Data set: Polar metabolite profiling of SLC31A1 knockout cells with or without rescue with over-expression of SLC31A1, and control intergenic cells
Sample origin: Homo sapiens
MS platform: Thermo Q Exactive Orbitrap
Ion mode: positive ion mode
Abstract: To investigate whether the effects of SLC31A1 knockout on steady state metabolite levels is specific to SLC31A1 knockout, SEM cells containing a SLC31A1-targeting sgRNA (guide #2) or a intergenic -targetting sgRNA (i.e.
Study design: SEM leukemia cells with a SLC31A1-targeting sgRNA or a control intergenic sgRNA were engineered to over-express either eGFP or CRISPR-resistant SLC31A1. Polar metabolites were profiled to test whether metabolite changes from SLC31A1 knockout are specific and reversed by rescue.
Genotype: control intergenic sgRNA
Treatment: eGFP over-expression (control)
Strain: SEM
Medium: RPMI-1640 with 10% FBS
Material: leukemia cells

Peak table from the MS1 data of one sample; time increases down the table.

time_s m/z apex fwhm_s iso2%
940 156.150 1.3e5 106 -
942 88.076 1.6e6 41 -
942 152.047 6.7e5 461 -
942 173.136 2.6e5 206 -
951 276.196 1.8e5 373 -
971 109.101 3.5e5 454 -
973 173.117 2.1e5 196 -
974 128.143 1.7e5 416 -
981 187.144 4.1e5 454 -
984 126.102 1.6e5 10 -
986 198.001 1.9e5 177 -
991 88.076 1.6e6 26 -
992 117.066 3.0e5 65 -
992 400.888 1.4e5 172 -
994 382.877 1.3e5 198 -
997 147.076 2.5e5 41 -
1000 261.121 2.5e5 186 -
1000 351.938 1.7e5 131 -
1005 88.076 1.6e6 61 -
1010 202.180 5.5e5 461 -
1010 322.910 1.8e5 207 -
1018 163.071 2.1e5 31 -
1022 146.154 1.4e5 450 -
1028 146.159 1.4e5 18 -
1032 197.017 2.4e5 175 -
1035 143.040 7.6e5 216 -
1035 75.055 2.0e5 46 -
1036 374.904 2.7e5 101 -
1036 244.933 1.5e5 217 -
1038 344.892 1.4e5 67 -
1040 194.117 3.6e5 15 -
1040 217.107 2.4e5 386 -
1041 128.107 3.4e5 207 -
1043 119.040 2.0e5 154 -
1043 296.926 1.4e5 59 -
1045 105.066 4.9e5 28 -
1046 146.159 1.5e5 29 -
1048 135.076 7.3e5 26 -
1051 146.171 1.6e5 60 -
1056 250.177 4.7e5 38 -
